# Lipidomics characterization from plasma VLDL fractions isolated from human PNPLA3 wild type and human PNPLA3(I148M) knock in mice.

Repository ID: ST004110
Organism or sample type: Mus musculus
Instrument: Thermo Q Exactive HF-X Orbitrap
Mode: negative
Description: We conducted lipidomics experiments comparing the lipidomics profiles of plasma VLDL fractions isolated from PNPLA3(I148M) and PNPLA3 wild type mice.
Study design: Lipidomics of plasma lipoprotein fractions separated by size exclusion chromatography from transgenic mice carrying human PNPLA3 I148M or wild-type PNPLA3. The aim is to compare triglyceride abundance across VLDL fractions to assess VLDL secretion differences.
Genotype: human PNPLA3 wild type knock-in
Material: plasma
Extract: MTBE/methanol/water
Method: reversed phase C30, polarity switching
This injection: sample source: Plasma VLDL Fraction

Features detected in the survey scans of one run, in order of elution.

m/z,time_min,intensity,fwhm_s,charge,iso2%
1466.972,14.28,1.1e5,22,-,-
553.522,14.28,9.6e4,18,-,-
344.091,14.28,8.4e4,11,-,-
375.024,14.29,1.6e5,23,-,-
245.989,14.31,1.1e5,56,-,-
756.946,14.31,1.0e5,43,-,-
649.515,14.31,9.5e4,28,-,-
744.554,14.32,1.5e5,14,-,-
795.565,14.32,1.4e5,66,-,-
638.814,14.32,8.2e4,9,-,-
540.924,14.34,1.1e5,15,-,-
287.070,14.34,9.8e4,18,-,-
542.855,14.34,9.1e4,11,-,-
216.118,14.34,8.6e4,7,-,-
384.084,14.34,8.6e4,5,-,-
262.990,14.34,8.3e4,22,-,-
634.884,14.34,8.2e4,19,-,-
590.898,14.35,9.1e4,27,-,-
427.157,14.35,8.5e4,8,-,-
1866.944,14.37,8.1e4,16,-,-
831.598,14.38,1.7e5,17,-,-
413.091,14.38,1.3e5,29,-,-
248.827,14.38,1.2e5,16,-,-
514.922,14.38,1.2e5,49,-,-
743.597,14.38,1.2e5,10,-,-
790.542,14.40,3.2e5,6,1,-
859.590,14.40,9.5e4,15,-,-
248.928,14.40,9.5e4,6,-,-
385.940,14.40,9.4e4,22,-,-
1031.881,14.41,2.4e5,17,-,-
396.892,14.41,1.6e5,28,-,-
471.405,14.41,1.1e5,30,-,-
378.919,14.43,2.9e5,30,-,-
794.953,14.43,1.6e5,39,-,-
457.389,14.43,1.5e5,29,1,-
595.569,14.43,8.8e4,26,-,-
588.836,14.43,8.6e4,24,-,-
1111.884,14.44,2.4e5,20,-,-
1143.851,14.44,2.4e5,18,-,-
355.087,14.44,9.7e4,64,-,-
329.159,14.44,9.5e4,9,-,-
398.887,14.44,8.3e4,11,-,-
471.944,14.46,1.2e5,31,-,-
844.950,14.46,1.0e5,28,-,-
317.097,14.46,9.6e4,25,-,-
249.014,14.46,8.9e4,5,-,-
514.455,14.46,8.4e4,10,-,-
581.529,14.47,1.2e5,32,-,-
565.558,14.47,1.1e5,25,-,-
469.427,14.48,2.0e5,97,-,-
342.054,14.48,1.4e5,21,-,-
999.872,14.48,1.3e5,15,-,-
534.932,14.48,1.3e5,32,-,-
458.895,14.48,1.2e5,25,-,-
236.106,14.48,1.1e5,29,-,-
1121.875,14.48,1.0e5,15,-,-
639.594,14.48,9.6e4,13,-,-
586.839,14.48,8.8e4,38,-,-
576.883,14.48,8.6e4,10,-,-
1076.890,14.50,3.2e5,17,1,-
1098.865,14.50,2.0e5,18,-,-
427.972,14.50,1.4e5,17,-,-
257.218,14.50,1.4e5,17,-,-
1163.843,14.50,1.4e5,12,-,-
486.952,14.50,1.3e5,10,-,-
232.932,14.50,1.3e5,27,-,-
470.913,14.50,9.3e4,13,-,-
460.892,14.50,9.1e4,19,-,-
482.958,14.51,1.9e5,24,-,-
690.957,14.51,1.3e5,28,-,-
611.562,14.51,1.2e5,51,-,-
610.843,14.51,1.1e5,60,-,-
556.502,14.53,2.0e5,22,-,-
256.967,14.53,1.7e5,17,-,-
262.990,14.53,1.4e5,6,-,-
466.945,14.53,1.2e5,27,-,-
584.534,14.53,1.1e5,33,-,-
1144.853,14.53,1.1e5,5,-,-
990.568,14.53,9.2e4,7,-,-
508.894,14.53,8.3e4,50,-,-
572.823,14.53,8.2e4,7,-,-
357.065,14.54,2.2e5,29,-,-
922.582,14.54,2.2e5,10,1,-
485.421,14.54,2.1e5,13,-,-
1046.865,14.54,2.1e5,17,-,-
236.930,14.54,1.9e5,10,-,-
456.898,14.54,1.2e5,32,-,-
492.856,14.54,1.1e5,54,-,-
649.515,14.54,1.0e5,15,-,-
1366.980,14.54,8.7e4,8,-,-
794.574,14.54,8.3e4,9,-,-
997.870,14.56,2.3e5,18,-,-
981.858,14.56,1.2e5,12,-,-
542.855,14.56,1.1e5,24,-,-
256.975,14.56,1.1e5,17,-,-
1164.846,14.56,9.9e4,16,-,-
498.462,14.56,9.3e4,18,-,-
1093.840,14.56,8.4e4,15,-,-
548.883,14.57,8.1e4,8,-,-
793.631,14.59,1.4e5,55,-,-
